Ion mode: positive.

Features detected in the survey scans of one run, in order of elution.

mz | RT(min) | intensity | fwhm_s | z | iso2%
634.451 | 6.75 | 7.8e3 | 5 | 1 | -
255.942 | 6.75 | 5.0e3 | 3 | - | -
604.405 | 6.76 | 5.6e3 | 4 | - | -
590.426 | 6.77 | 9.4e3 | 4 | 1 | -
319.225 | 6.77 | 4.9e3 | 6 | 1 | -
167.012 | 6.78 | 8.2e3 | 30 | - | -
184.001 | 6.78 | 7.0e3 | 20 | - | -
546.398 | 6.79 | 8.5e3 | 5 | 1 | -
512.307 | 6.79 | 7.5e3 | 4 | 1 | -
677.344 | 6.79 | 6.8e3 | 2 | 1 | 23
349.274 | 6.79 | 6.4e3 | 4 | 1 | -
239.966 | 6.79 | 5.0e3 | 13 | - | -
494.324 | 6.79 | 1.4e4 | 5 | 1 | -
143.996 | 6.79 | 1.0e4 | 30 | - | -
534.392 | 6.80 | 6.4e3 | 5 | 1 | -
255.942 | 6.80 | 6.0e3 | 2 | - | -
560.381 | 6.80 | 5.2e3 | 4 | 1 | -
399.768 | 6.80 | 4.3e3 | 8 | - | -
158.027 | 6.80 | 2.5e4 | 32 | - | -
81.520 | 6.80 | 2.0e4 | 31 | - | -
394.272 | 6.80 | 1.3e4 | 3 | 1 | -
533.386 | 6.80 | 9.1e3 | 17 | - | -
287.662 | 6.80 | 5.0e3 | 4 | - | -
536.372 | 6.81 | 3.1e4 | 5 | - | -
110.008 | 6.81 | 1.2e4 | 29 | - | -
112.977 | 6.81 | 6.9e3 | 30 | - | -
502.375 | 6.81 | 5.1e3 | 5 | - | -
507.330 | 6.81 | 4.9e3 | 2 | - | -
142.976 | 6.81 | 1.8e4 | 31 | - | -
644.376 | 6.81 | 1.1e4 | 4 | 1 | -
229.139 | 6.81 | 5.0e3 | 13 | - | -
532.383 | 6.82 | 3.5e4 | 18 | - | -
128.019 | 6.82 | 5.3e3 | 31 | - | -
463.303 | 6.82 | 4.8e3 | 2 | - | -
419.275 | 6.83 | 5.3e3 | 5 | 1 | -
558.350 | 6.83 | 4.6e3 | 8 | - | -
360.361 | 6.83 | 8.9e3 | 3 | 1 | -
523.232 | 6.83 | 5.3e3 | 5 | - | -
430.387 | 6.84 | 1.4e4 | 3 | 1 | -
313.273 | 6.84 | 8.1e3 | 8 | - | -
507.268 | 6.84 | 6.0e3 | 7 | - | -
255.945 | 6.84 | 5.2e3 | 3 | - | -
134.116 | 6.84 | 4.9e3 | 30 | - | -
447.218 | 6.84 | 2.1e4 | 3 | 1 | -
280.297 | 6.84 | 1.0e4 | 3 | 1 | -
303.231 | 6.84 | 5.9e3 | 4 | - | -
490.261 | 6.85 | 2.6e4 | 2 | 1 | -
280.300 | 6.85 | 1.1e4 | 4 | 1 | -
488.245 | 6.85 | 5.1e3 | 3 | - | -
553.252 | 6.85 | 4.5e3 | 3 | 1 | -
508.233 | 6.85 | 4.3e3 | 2 | 1 | 47
452.696 | 6.85 | 7.6e3 | 2 | - | -
470.233 | 6.85 | 6.4e3 | 3 | - | -
722.516 | 6.85 | 4.8e3 | 4 | 1 | -
471.288 | 6.85 | 4.7e3 | 2 | 2 | -
627.534 | 6.85 | 4.6e3 | 23 | - | -
574.387 | 6.86 | 1.5e4 | 3 | 1 | -
234.040 | 6.86 | 4.8e3 | 24 | - | -
431.253 | 6.86 | 4.6e3 | 3 | 1 | -
496.373 | 6.86 | 2.1e4 | 3 | 1 | -
324.288 | 6.86 | 1.5e4 | 3 | 1 | -
346.269 | 6.86 | 1.3e4 | 3 | 1 | -
370.271 | 6.86 | 1.1e4 | 3 | 1 | -
516.346 | 6.86 | 6.9e3 | 3 | 1 | -
596.366 | 6.86 | 5.0e3 | 3 | - | -
267.661 | 6.86 | 4.6e3 | 3 | 2 | -
348.289 | 6.87 | 5.7e3 | 3 | - | -
518.353 | 6.87 | 5.4e3 | 3 | - | -
494.359 | 6.87 | 1.8e4 | 3 | 1 | -
782.566 | 6.87 | 9.9e3 | 6 | 1 | 16
520.272 | 6.88 | 2.4e4 | 3 | 1 | -
480.307 | 6.88 | 6.7e3 | 4 | - | -
538.241 | 6.88 | 5.1e3 | 2 | 1 | 47
477.230 | 6.88 | 1.8e4 | 3 | 1 | -
482.551 | 6.88 | 1.6e4 | 3 | - | -
808.581 | 6.88 | 5.2e3 | 6 | - | -
566.276 | 6.88 | 5.2e3 | 3 | 1 | -
450.290 | 6.89 | 4.9e3 | 7 | - | -
454.390 | 6.89 | 1.2e4 | 2 | - | -
631.328 | 6.89 | 7.3e3 | 3 | 1 | -
522.321 | 6.89 | 6.6e3 | 2 | 2 | -
487.276 | 6.89 | 5.2e3 | 3 | - | -
562.327 | 6.90 | 1.1e4 | 3 | 1 | -
524.607 | 6.90 | 3.2e4 | 3 | 1 | -
608.323 | 6.90 | 1.9e4 | 3 | 1 | 8
184.072 | 6.90 | 1.3e4 | 3 | - | -
290.669 | 6.90 | 6.1e3 | 4 | 2 | -
282.673 | 6.90 | 5.8e3 | 4 | - | -
364.250 | 6.90 | 4.5e3 | 4 | - | -
490.329 | 6.91 | 1.7e4 | 4 | 1 | -
323.639 | 6.91 | 7.9e3 | 4 | 2 | -
506.359 | 6.91 | 6.7e3 | 4 | - | -
487.282 | 6.91 | 5.7e3 | 2 | - | -
240.099 | 6.91 | 6.5e3 | 3 | - | -
312.361 | 6.92 | 4.3e3 | 4 | - | -
488.359 | 6.92 | 2.1e4 | 11 | - | -
400.379 | 6.94 | 1.0e4 | 3 | 1 | -
614.362 | 6.94 | 7.7e3 | 5 | - | -
229.139 | 6.94 | 4.6e3 | 4 | - | -
115.963 | 6.95 | 8.2e3 | 31 | - | -
614.370 | 6.95 | 7.3e3 | 3 | - | -
399.768 | 6.95 | 4.9e3 | 8 | - | -
255.942 | 6.95 | 4.8e3 | 5 | - | -
184.984 | 6.95 | 7.7e3 | 29 | - | -
277.216 | 6.95 | 4.6e3 | 4 | 1 | -
99.512 | 6.96 | 8.5e3 | 30 | - | -
239.962 | 6.96 | 4.3e3 | 5 | - | -
478.330 | 6.96 | 1.6e4 | 4 | 1 | -
217.104 | 6.96 | 6.4e3 | 24 | - | -
229.142 | 6.96 | 4.9e3 | 11 | - | -
301.075 | 6.96 | 4.6e3 | 25 | - | -
184.001 | 6.97 | 6.4e3 | 4 | - | -
413.269 | 6.97 | 4.9e3 | 10 | - | -
399.773 | 6.97 | 4.4e3 | 5 | - | -
309.204 | 6.97 | 1.2e4 | 3 | 1 | -
225.911 | 6.97 | 9.5e3 | 28 | - | -
185.113 | 6.97 | 6.5e3 | 29 | - | -
149.082 | 6.97 | 4.3e3 | 29 | - | -
665.466 | 6.98 | 5.6e3 | 9 | - | -
627.533 | 6.98 | 5.0e3 | 5 | - | -
508.340 | 6.99 | 1.1e4 | 3 | 1 | 9
367.321 | 6.99 | 6.5e3 | 4 | - | -
625.388 | 6.99 | 5.6e3 | 3 | - | -
808.580 | 7.00 | 1.9e4 | 2 | 1 | -
810.596 | 7.00 | 1.1e4 | 2 | 1 | -
441.187 | 7.00 | 8.1e3 | 3 | 1 | -
725.551 | 7.00 | 7.0e3 | 2 | 1 | -
867.543 | 7.00 | 6.1e3 | 2 | - | -
403.227 | 7.00 | 4.8e3 | 3 | - | -
572.367 | 7.00 | 2.9e4 | 2 | 1 | -
628.382 | 7.00 | 1.9e4 | 4 | 1 | 8
448.289 | 7.00 | 1.2e4 | 2 | - | -
583.268 | 7.00 | 7.9e3 | 3 | - | -
302.614 | 7.00 | 7.2e3 | 4 | - | -
588.259 | 7.00 | 6.7e3 | 3 | - | -
529.759 | 7.00 | 4.5e3 | 2 | 1 | -
620.199 | 7.00 | 4.3e3 | 3 | 1 | 62
338.346 | 7.01 | 1.0e4 | 2 | - | -
151.034 | 7.01 | 6.6e3 | 16 | - | -
550.386 | 7.02 | 2.6e4 | 3 | 1 | -
566.276 | 7.02 | 2.3e4 | 3 | 1 | -
270.144 | 7.02 | 7.9e3 | 3 | - | -
579.269 | 7.02 | 4.4e3 | 2 | - | -
538.244 | 7.02 | 3.7e4 | 3 | 1 | 34
483.999 | 7.02 | 2.8e4 | 2 | - | -
502.297 | 7.02 | 2.7e4 | 3 | - | -
518.257 | 7.02 | 1.8e4 | 5 | - | -
261.650 | 7.02 | 1.6e4 | 4 | - | -
760.928 | 7.02 | 1.3e4 | 3 | 2 | -
520.773 | 7.02 | 1.2e4 | 3 | 1 | -
512.281 | 7.02 | 9.8e3 | 3 | 2 | -
271.984 | 7.02 | 7.9e3 | 4 | - | -
958.541 | 7.02 | 7.6e3 | 3 | 1 | -
459.217 | 7.02 | 7.0e3 | 4 | - | -
443.251 | 7.02 | 6.8e3 | 5 | - | -
502.796 | 7.02 | 6.6e3 | 3 | - | -
489.361 | 7.02 | 5.7e3 | 22 | - | -
270.622 | 7.02 | 5.1e3 | 2 | - | -
752.941 | 7.02 | 5.0e3 | 3 | 2 | -
769.921 | 7.02 | 4.5e3 | 3 | 2 | -
281.151 | 7.02 | 4.4e3 | 4 | - | -
464.531 | 7.03 | 3.9e4 | 3 | 1 | -
985.612 | 7.03 | 2.6e4 | 3 | 1 | 24
421.270 | 7.03 | 1.9e4 | 4 | 1 | -
500.244 | 7.03 | 1.5e4 | 4 | - | -
290.138 | 7.03 | 1.1e4 | 5 | - | -
252.649 | 7.03 | 9.7e3 | 4 | 2 | -
485.152 | 7.03 | 9.0e3 | 2 | - | -
487.914 | 7.03 | 8.4e3 | 3 | - | -
940.530 | 7.03 | 8.3e3 | 3 | 1 | -
484.107 | 7.03 | 6.1e3 | 2 | - | -
503.287 | 7.03 | 5.5e3 | 4 | 2 | -
262.633 | 7.03 | 5.4e3 | 4 | - | -
464.703 | 7.03 | 5.1e3 | 2 | - | -
781.952 | 7.04 | 1.0e4 | 3 | 2 | -
531.308 | 7.04 | 2.0e4 | 3 | 2 | -
773.966 | 7.04 | 4.5e3 | 3 | 2 | -
514.332 | 7.05 | 3.4e4 | 3 | 2 | -
541.292 | 7.05 | 1.1e4 | 4 | 2 | -
500.803 | 7.05 | 9.4e3 | 4 | - | -
533.307 | 7.05 | 8.5e3 | 3 | - | -
491.794 | 7.05 | 7.3e3 | 4 | 2 | -
522.556 | 7.05 | 5.9e3 | 3 | - | -
532.807 | 7.05 | 4.5e3 | 3 | - | -
515.832 | 7.05 | 4.5e3 | 3 | - | -
514.647 | 7.05 | 4.3e3 | 3 | - | -
525.019 | 7.05 | 3.7e4 | 3 | - | -
282.673 | 7.05 | 3.2e4 | 5 | - | -
528.918 | 7.05 | 1.7e4 | 3 | - | -
794.991 | 7.05 | 8.9e3 | 3 | 2 | -
500.798 | 7.05 | 8.6e3 | 3 | - | -
184.072 | 7.06 | 2.0e4 | 4 | - | -
273.674 | 7.06 | 1.7e4 | 3 | 2 | -
527.601 | 7.06 | 9.4e3 | 3 | - | -
291.646 | 7.06 | 9.0e3 | 4 | 2 | -
797.035 | 7.06 | 7.8e3 | 3 | 2 | -
281.964 | 7.06 | 5.0e3 | 3 | - | -
805.025 | 7.06 | 3.2e4 | 3 | 2 | -
552.330 | 7.06 | 2.5e4 | 3 | 2 | -
294.188 | 7.06 | 2.0e4 | 4 | 2 | -
